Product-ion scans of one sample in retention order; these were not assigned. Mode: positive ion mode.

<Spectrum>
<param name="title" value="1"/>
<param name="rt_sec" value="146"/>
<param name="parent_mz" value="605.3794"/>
<masses>301.1372 304.9048 321.2119 322.2118 323.2140 327.2263 544.1901 545.2225 588.4009</masses>
<heights>0.427 0.041 0.656 1.000 0.758 0.809 0.044 0.030 0.047</heights>
</Spectrum>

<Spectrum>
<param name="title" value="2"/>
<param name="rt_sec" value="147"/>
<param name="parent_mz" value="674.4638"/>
<masses>219.1756 267.1230 323.1879 327.2293 343.2036 383.2063 392.2343 401.2230 433.1816 471.2379 483.3530 483.3663 489.2402 527.2947 527.3176 533.3812 545.3153 573.2725 601.3672 615.3449 615.3739 633.3809 638.1668 639.4445 639.4811 656.3954 657.4406 674.4546</masses>
<heights>0.028 0.044 0.070 0.016 0.023 0.020 0.017 0.027 0.029 0.042 0.025 0.023 0.075 0.049 0.023 0.019 0.117 0.029 0.079 0.020 0.027 0.018 0.052 0.063 0.019 0.028 0.059 1.000</heights>
</Spectrum>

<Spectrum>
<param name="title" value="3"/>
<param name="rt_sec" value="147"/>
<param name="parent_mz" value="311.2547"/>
<masses>57.0725 85.0336 118.9200 139.0699 139.1157 175.1145 210.1306 220.1420 221.1187 226.1561 234.1868 237.1220 238.1365 247.2328 251.1782 252.2666 264.2601 270.2802 277.1757 281.2965 282.2876 293.2689 294.1794 294.2014 294.2183 294.2785 294.3001 311.2558</masses>
<heights>0.036 0.009 0.020 0.009 0.018 0.022 0.015 0.015 0.072 0.012 0.016 0.016 0.020 0.012 0.028 0.008 0.021 0.008 0.009 0.047 0.013 0.031 0.046 0.072 0.013 0.026 0.020 1.000</heights>
</Spectrum>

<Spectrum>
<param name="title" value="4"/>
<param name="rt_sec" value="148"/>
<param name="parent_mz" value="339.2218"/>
<masses>59.0624 321.2086 339.2238</masses>
<heights>0.035 1.000 0.056</heights>
</Spectrum>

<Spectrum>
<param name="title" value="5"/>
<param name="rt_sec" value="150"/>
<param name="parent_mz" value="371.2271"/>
<masses>57.0719 59.0631 101.0602 105.0693 111.0423 129.0549 131.0783 133.0995 147.0654 209.0827 217.0498 219.1384 273.1154 309.3420 310.3087 311.2290 311.2529 312.3056 313.1643 326.3004 353.1588 353.2490 353.3096 354.3208 354.3627 355.0698 356.2303 371.2289</masses>
<heights>0.008 0.128 0.005 0.005 0.017 0.019 0.008 0.010 0.009 0.010 0.010 0.010 0.017 0.006 0.023 0.006 0.108 0.006 0.012 0.027 0.010 0.010 0.027 0.043 0.007 0.007 0.007 1.000</heights>
</Spectrum>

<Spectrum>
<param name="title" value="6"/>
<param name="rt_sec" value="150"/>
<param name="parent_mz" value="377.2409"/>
<masses>334.1778 336.1871 336.2928</masses>
<heights>0.063 1.000 0.111</heights>
</Spectrum>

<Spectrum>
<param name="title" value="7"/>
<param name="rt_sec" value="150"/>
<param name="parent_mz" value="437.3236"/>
<masses>261.0363 321.2136 334.1796 336.1869 354.1794 375.2571 377.1347 377.2087 377.2465 396.2104 419.3546 437.3245</masses>
<heights>0.007 0.006 0.005 0.138 0.006 0.009 0.038 0.016 0.034 0.021 0.007 1.000</heights>
</Spectrum>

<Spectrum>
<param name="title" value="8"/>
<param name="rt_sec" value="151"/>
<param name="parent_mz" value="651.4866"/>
<masses>184.0744 295.1943 321.2107 369.2331 633.4891 651.4891</masses>
<heights>0.010 0.158 0.120 0.026 0.006 1.000</heights>
</Spectrum>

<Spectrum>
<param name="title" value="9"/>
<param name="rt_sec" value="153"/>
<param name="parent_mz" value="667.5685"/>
<masses>337.2937 552.5091 667.5700</masses>
<heights>1.000 0.184 0.284</heights>
</Spectrum>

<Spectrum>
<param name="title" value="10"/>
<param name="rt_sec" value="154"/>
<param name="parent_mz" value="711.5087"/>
<masses>295.1953 321.2138 429.2578 651.4877 711.5085</masses>
<heights>0.094 0.050 0.112 1.000 0.320</heights>
</Spectrum>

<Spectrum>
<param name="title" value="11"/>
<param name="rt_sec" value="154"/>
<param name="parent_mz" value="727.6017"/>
<masses>59.0623 285.1736 397.2842 413.2558 449.3321 667.4549 667.4899 707.4987 710.5128 710.5242 727.6071</masses>
<heights>0.063 0.010 0.029 0.009 0.013 0.036 0.018 0.018 0.018 0.029 1.000</heights>
</Spectrum>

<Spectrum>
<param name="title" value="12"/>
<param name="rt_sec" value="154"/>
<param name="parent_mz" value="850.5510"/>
<masses>339.3055 459.2133 459.2292 519.3692 520.2723 534.3866 551.5124 551.5281 577.5154 789.4720 789.5001 790.3994 790.5056 791.4285 832.4838 850.5445</masses>
<heights>0.013 0.022 0.029 0.021 0.075 0.016 0.032 0.016 0.108 0.072 0.340 0.019 0.013 0.051 0.059 1.000</heights>
</Spectrum>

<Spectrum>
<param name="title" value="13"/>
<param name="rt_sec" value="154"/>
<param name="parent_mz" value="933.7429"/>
<masses>651.4825 873.4695 933.7496</masses>
<heights>1.000 0.032 0.233</heights>
</Spectrum>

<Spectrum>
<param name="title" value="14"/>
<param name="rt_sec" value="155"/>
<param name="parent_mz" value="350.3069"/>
<masses>57.0701 151.0938 239.2309 240.2426 241.2425 266.1584 313.2741 314.2779 315.2789 333.1876 333.2913 350.3077</masses>
<heights>0.033 0.032 0.042 0.039 0.120 0.038 0.089 0.084 1.000 0.030 0.617 0.481</heights>
</Spectrum>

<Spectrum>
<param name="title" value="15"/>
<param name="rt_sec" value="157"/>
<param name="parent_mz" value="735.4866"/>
<masses>295.1937 313.1973 353.2701 369.2305 387.2382 387.2637 405.2081 405.3288 461.2774 588.3732 599.4211 601.4263 607.4623 617.1742 625.4698 662.4311 673.4513 673.4769 675.4365 675.4830 699.5102 735.4855</masses>
<heights>0.122 0.006 0.010 0.057 0.043 0.006 0.054 0.014 0.011 0.010 0.005 0.008 0.052 0.005 0.100 0.043 0.008 0.013 0.006 0.014 0.126 1.000</heights>
</Spectrum>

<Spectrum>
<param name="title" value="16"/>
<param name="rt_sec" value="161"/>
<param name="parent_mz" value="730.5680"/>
<masses>247.2411 265.2525 283.2644 339.2891 357.2997 374.3263 713.5385 730.5703</masses>
<heights>0.074 0.219 0.057 0.480 1.000 0.535 0.088 0.842</heights>
</Spectrum>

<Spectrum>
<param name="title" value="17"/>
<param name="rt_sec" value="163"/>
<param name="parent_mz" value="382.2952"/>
<masses>84.0841 102.1267 149.1314 157.0990 192.1859 194.0905 213.1223 213.1387 214.1248 251.0491 290.2697 301.1344 322.2140 347.2764 364.3142 365.1912 365.2221 365.2627 365.2944 365.3517 382.2956</masses>
<heights>0.013 0.062 0.013 0.018 0.020 0.010 0.005 0.005 0.005 0.023 0.040 0.019 0.034 0.007 0.121 0.014 0.020 0.007 0.055 0.007 1.000</heights>
</Spectrum>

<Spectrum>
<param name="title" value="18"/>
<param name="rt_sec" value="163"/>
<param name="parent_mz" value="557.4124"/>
<masses>89.0604 133.0837 177.1086 178.1168 279.0822 279.1548 321.2174 371.2180 371.2498 372.2349 379.1631 379.2689 396.2677 428.2624 455.2582 456.2685 497.2138 497.2799 497.3190 499.2632 539.3380 540.1659 540.3801 547.3192 548.9024 549.3990 555.6887 557.4202</masses>
<heights>0.029 0.065 0.014 0.014 0.040 0.013 0.014 0.044 0.021 0.051 0.016 0.052 0.016 0.022 0.017 0.017 0.042 0.030 0.036 0.018 0.019 0.025 0.056 0.019 0.240 0.050 0.019 1.000</heights>
</Spectrum>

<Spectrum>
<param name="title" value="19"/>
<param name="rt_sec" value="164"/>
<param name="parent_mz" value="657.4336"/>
<masses>301.1413 379.2834 657.4404</masses>
<heights>1.000 0.122 0.286</heights>
</Spectrum>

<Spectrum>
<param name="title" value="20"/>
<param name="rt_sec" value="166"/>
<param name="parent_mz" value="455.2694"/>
<masses>321.2103 395.2457 455.2687</masses>
<heights>1.000 0.203 0.687</heights>
</Spectrum>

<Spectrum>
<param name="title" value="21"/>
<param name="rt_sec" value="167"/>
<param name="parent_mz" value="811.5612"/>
<masses>321.2092 395.2466 455.2679 659.4900 751.5374 811.5607</masses>
<heights>0.347 0.287 1.000 0.136 0.220 0.947</heights>
</Spectrum>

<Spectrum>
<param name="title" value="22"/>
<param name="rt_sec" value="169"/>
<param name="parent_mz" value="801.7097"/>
<masses>379.2827 445.4121 765.5491 801.7057</masses>
<heights>0.758 1.000 0.035 0.653</heights>
</Spectrum>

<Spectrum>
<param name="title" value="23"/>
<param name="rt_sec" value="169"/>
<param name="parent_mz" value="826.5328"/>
<masses>184.0724 336.1869 392.2106 410.2229 429.3078 470.2449 766.5147 783.4720 790.4874 808.5251</masses>
<heights>0.055 0.458 0.034 1.000 0.033 0.403 0.575 0.060 0.047 0.047</heights>
</Spectrum>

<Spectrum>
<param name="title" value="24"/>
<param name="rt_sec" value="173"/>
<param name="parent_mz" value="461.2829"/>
<masses>104.9935 327.2277 379.2814 401.2623 461.2844</masses>
<heights>0.046 0.068 1.000 0.170 0.426</heights>
</Spectrum>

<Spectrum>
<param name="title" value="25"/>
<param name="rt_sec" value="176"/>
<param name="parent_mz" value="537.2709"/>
<masses>213.0056 403.2127 477.2506 496.2982 537.2741</masses>
<heights>0.050 0.250 1.000 0.031 0.442</heights>
</Spectrum>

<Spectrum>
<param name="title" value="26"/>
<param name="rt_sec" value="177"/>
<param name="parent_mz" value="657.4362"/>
<masses>301.1410 379.2826</masses>
<heights>1.000 0.362</heights>
</Spectrum>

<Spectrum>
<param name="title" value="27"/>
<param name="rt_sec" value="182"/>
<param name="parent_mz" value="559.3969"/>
<masses>59.0615 88.1109 113.0583 123.1185 281.1413 281.2017 292.1612 300.1433 301.1551 412.3075 445.9728 485.1974 499.3611 510.3942 524.3979 524.4355 524.4621 524.4998 525.9068 542.3137 542.4205 542.4534 559.3987</masses>
<heights>0.108 0.005 0.011 0.007 0.008 0.006 0.017 0.005 0.007 0.052 0.011 0.010 0.005 0.005 0.005 0.012 0.012 0.007 0.015 0.016 0.005 0.005 1.000</heights>
</Spectrum>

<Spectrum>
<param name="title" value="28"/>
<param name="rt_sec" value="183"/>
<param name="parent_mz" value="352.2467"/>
<masses>59.0632 74.0972 251.1454 274.9446 278.2838 279.0925 310.1291 335.2709 335.2893</masses>
<heights>0.078 1.000 0.033 0.035 0.087 0.046 0.092 0.062 0.107</heights>
</Spectrum>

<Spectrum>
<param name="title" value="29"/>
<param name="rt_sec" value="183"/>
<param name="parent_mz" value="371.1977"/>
<masses>59.0628 83.0833 88.1097 89.1124 129.0563 259.1893 266.9839 268.9822 312.1232 325.3179 325.3314 326.3349 353.3188 354.3011 354.3519 354.3596 371.1953</masses>
<heights>0.487 0.044 0.052 0.036 0.057 0.066 0.033 0.089 0.036 0.046 0.239 1.000 0.039 0.145 0.047 0.048 0.691</heights>
</Spectrum>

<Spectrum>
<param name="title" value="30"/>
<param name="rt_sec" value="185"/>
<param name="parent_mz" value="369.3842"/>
<masses>324.3261 369.3844</masses>
<heights>0.719 1.000</heights>
</Spectrum>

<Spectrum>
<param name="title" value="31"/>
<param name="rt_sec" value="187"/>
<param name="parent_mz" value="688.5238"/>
<masses>149.0232 177.1093 221.1384 227.1264 280.1651 327.0860 391.2861 392.2937 393.2791 393.3087 397.2253 415.2205 415.2439 483.3549 483.3820 503.3018 628.3994 628.4560 628.4949 629.4700 629.4838 647.4447 653.4625 670.3949 671.4460 671.4684 671.5013 688.5173</masses>
<heights>0.032 0.025 0.020 0.032 0.039 0.030 0.045 0.065 0.034 0.016 0.045 0.020 0.019 0.046 0.051 0.040 0.021 0.020 0.016 0.016 0.037 0.065 0.141 0.019 0.025 0.026 0.084 1.000</heights>
</Spectrum>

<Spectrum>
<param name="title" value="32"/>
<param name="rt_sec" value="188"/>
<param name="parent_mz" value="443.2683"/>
<masses>123.1156 256.2636 309.2101 322.3138 323.2250 378.3657 383.2504 425.3731 443.2666</masses>
<heights>0.054 0.082 0.485 0.038 1.000 0.030 0.346 0.521 0.672</heights>
</Spectrum>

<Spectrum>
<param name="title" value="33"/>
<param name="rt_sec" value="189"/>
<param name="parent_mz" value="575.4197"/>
<masses>59.0619 149.0223 150.0258 205.0860 206.0880 279.1584 280.1618 296.1817 297.1854 387.3065 499.3537 517.3668 558.4503 575.4195</masses>
<heights>0.063 0.635 0.197 0.434 0.241 0.872 0.839 0.031 0.035 0.138 0.049 0.072 0.033 1.000</heights>
</Spectrum>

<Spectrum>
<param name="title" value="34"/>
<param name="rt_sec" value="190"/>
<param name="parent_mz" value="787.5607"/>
<masses>309.2096 383.2471 401.2530 443.2675 635.4987 646.4817 653.5015 667.5159 727.5429 787.5571</masses>
<heights>0.134 0.065 0.022 0.565 0.049 0.031 0.046 0.053 0.228 1.000</heights>
</Spectrum>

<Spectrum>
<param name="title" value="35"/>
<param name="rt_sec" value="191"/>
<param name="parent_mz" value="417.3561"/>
<masses>59.0624 69.0675 81.0724 83.0857 111.0491 119.0868 129.0582 131.0700 133.0995 137.1321 139.1181 149.0229 159.1130 161.1258 167.1004 173.1235 175.1509 273.2205 297.2973 300.1552 335.1345 353.3223 381.3177 382.3425 399.3257 400.2749 400.3401 400.3692</masses>
<heights>0.300 0.067 0.126 0.055 0.063 0.099 0.091 0.241 0.093 0.047 0.095 0.172 0.051 0.178 0.130 0.079 0.053 0.514 0.138 0.104 0.202 0.334 0.255 0.558 1.000 0.161 0.361 0.181</heights>
</Spectrum>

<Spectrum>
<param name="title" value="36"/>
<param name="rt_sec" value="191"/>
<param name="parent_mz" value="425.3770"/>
<masses>80.9484 175.0086 175.1459 256.2566 323.2233 324.2300 343.1909 351.2696 365.2572 367.2835 384.2208 384.2501 393.3577 407.3338 408.3383 425.3726</masses>
<heights>0.096 0.030 0.034 0.042 0.276 1.000 0.145 0.032 0.071 0.221 0.067 0.143 0.032 0.037 0.031 0.554</heights>
</Spectrum>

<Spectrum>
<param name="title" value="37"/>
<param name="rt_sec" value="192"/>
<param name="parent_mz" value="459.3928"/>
<masses>59.0626 123.1204 256.2632 291.0903 301.1307 324.1781 338.1980 339.1923 339.3088 339.3333 340.3282 353.3276 376.2162 381.3288 383.3268 399.1962 399.3104 403.2011 423.3679 424.3625 424.3949 424.4182 425.3811 441.2340 441.3214 441.3555 441.3956 442.3556</masses>
<heights>1.000 0.129 0.404 0.133 0.152 0.157 0.214 0.143 0.143 0.107 0.872 0.347 0.151 0.114 0.114 0.155 0.427 0.312 0.240 0.380 0.200 0.160 0.440 0.204 0.122 0.163 0.122 0.510</heights>
</Spectrum>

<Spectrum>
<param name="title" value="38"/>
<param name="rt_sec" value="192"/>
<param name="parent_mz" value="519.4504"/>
<masses>59.0632 159.0646 160.0722 381.2929 382.3026 442.3222 459.1436 459.3183 475.3765 484.3640 491.3730 502.3992 519.4429</masses>
<heights>0.067 0.119 0.052 0.065 0.249 0.102 0.067 0.040 1.000 0.050 0.048 0.092 0.463</heights>
</Spectrum>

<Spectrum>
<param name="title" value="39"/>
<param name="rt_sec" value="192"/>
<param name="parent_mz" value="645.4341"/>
<masses>301.1405 367.2809 610.4365 645.4392</masses>
<heights>1.000 0.125 0.033 0.408</heights>
</Spectrum>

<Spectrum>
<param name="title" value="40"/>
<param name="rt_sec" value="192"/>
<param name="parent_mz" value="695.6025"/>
<masses>351.3088 580.5397 695.5981</masses>
<heights>1.000 0.139 0.384</heights>
</Spectrum>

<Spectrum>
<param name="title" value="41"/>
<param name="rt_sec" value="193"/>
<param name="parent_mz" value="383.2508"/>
<masses>301.1396 323.2264 383.2537</masses>
<heights>0.080 1.000 0.307</heights>
</Spectrum>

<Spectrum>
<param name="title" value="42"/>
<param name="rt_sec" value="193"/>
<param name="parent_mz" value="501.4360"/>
<masses>59.0627 111.0905 123.1149 309.2216 323.2277 340.2979 367.1660 381.1856 381.2744 382.2655 383.2432 405.2202 441.1953 441.2211 441.3006 441.3328 441.3790 443.2709 443.3479 448.3726 465.2477 465.2667 466.3542 466.3880 483.3867 484.3674 484.4128 501.4375</masses>
<heights>0.190 0.028 0.030 0.055 0.521 0.087 0.043 0.467 0.105 0.044 0.183 0.068 0.033 0.080 0.113 0.080 0.057 0.071 0.019 0.038 0.058 0.044 0.029 0.078 0.030 0.084 0.049 1.000</heights>
</Spectrum>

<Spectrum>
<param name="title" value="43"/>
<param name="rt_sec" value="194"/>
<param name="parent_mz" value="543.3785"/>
<masses>149.0744 261.1284 294.2791 336.2901 413.3184 423.2910 525.3735 526.3997 543.3805</masses>
<heights>0.053 0.037 0.066 0.220 1.000 0.036 0.567 0.040 0.489</heights>
</Spectrum>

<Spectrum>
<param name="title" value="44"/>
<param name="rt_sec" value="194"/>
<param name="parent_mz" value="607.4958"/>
<masses>301.1407 323.2258 329.1631 329.2422 549.3611 607.4971</masses>
<heights>1.000 0.908 0.030 0.532 0.082 0.897</heights>
</Spectrum>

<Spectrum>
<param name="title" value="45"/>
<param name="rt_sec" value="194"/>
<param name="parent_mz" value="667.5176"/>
<masses>301.1436 309.2094 323.2253 323.3134 351.3096 383.2505 552.5030 607.3990 607.4969 650.4995 667.5190</masses>
<heights>0.013 0.139 0.401 0.073 0.020 0.058 0.234 0.013 0.407 0.012 1.000</heights>
</Spectrum>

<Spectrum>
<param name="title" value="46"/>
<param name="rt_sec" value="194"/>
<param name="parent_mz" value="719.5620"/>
<masses>184.0744 301.1460 329.2420 413.2668 604.5222 604.5567 621.4761 659.4601 659.4926 659.5145 675.5092 702.4488 719.5560</masses>
<heights>0.044 0.018 0.136 0.360 0.060 0.034 0.017 0.047 0.041 0.012 0.030 0.024 1.000</heights>
</Spectrum>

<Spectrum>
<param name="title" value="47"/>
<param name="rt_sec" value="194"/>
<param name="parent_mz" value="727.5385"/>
<masses>309.2122 323.2280 383.2450 443.2662 607.4984 667.5182 727.5366</masses>
<heights>0.122 0.192 0.052 0.141 0.298 1.000 0.127</heights>
</Spectrum>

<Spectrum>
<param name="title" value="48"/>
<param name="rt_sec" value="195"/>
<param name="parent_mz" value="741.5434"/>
<masses>59.0613 323.2132 323.2398 340.2945 397.3050 413.2676 414.2624 425.3249 429.2504 455.2713 457.1633 457.2883 463.3540 558.4821 677.7341 681.4008 681.4410 681.4775 681.5135 681.5475 724.5163 724.5560</masses>
<heights>0.143 0.167 0.111 0.057 0.556 0.725 0.126 0.064 0.257 0.198 0.464 0.199 0.400 0.550 0.161 0.486 0.243 0.405 1.000 0.324 0.668 0.751</heights>
</Spectrum>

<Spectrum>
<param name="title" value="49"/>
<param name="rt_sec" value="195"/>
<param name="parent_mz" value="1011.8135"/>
<masses>309.2018 309.2154 479.4893 653.5040 667.4915 667.5216 727.4595 727.5322 951.7039 951.7358 951.7852 952.2991 1011.8032</masses>
<heights>0.066 0.055 0.110 0.144 0.410 1.000 0.203 0.203 0.213 0.232 0.116 0.039 0.991</heights>
</Spectrum>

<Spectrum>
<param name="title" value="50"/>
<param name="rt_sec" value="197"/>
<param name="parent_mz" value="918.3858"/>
<masses>767.2825 783.2852 807.3265 901.3652 918.3910</masses>
<heights>0.031 0.033 0.194 1.000 0.220</heights>
</Spectrum>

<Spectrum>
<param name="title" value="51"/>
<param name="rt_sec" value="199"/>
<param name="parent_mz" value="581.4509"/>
<masses>59.0623 88.1113 143.1483 265.1742 287.1101 301.1411 302.1430 303.1483 385.8323 386.3322 400.3120 413.2626 475.2099 521.1603 521.2225 521.2776 521.3215 563.4991 581.4514</masses>
<heights>0.099 0.014 0.008 0.011 0.008 0.149 0.233 0.141 0.010 0.016 0.010 0.013 0.011 0.011 0.011 0.030 0.011 0.015 1.000</heights>
</Spectrum>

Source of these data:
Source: Mus musculus
Study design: Macrophages from wild type and RAGE knockout mice were left untreated or exposed to BSA control, palmitate plus oleate, or conditioned media from adipocytes treated with BSA or palmitate plus oleate. The study examines how fatty acids and genotype affect macrophage lipid levels, with 4 replicates per group.
Run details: treatment: palmitate + oleate; material: macrophages; method: QTOF positive mode; genotype: RAGE knockout
Project: Metabolomics Workbench ST000684 - GNPS - Effect of fatty acids on macrophage (wild type versus knockout) lipid levels
Keywords: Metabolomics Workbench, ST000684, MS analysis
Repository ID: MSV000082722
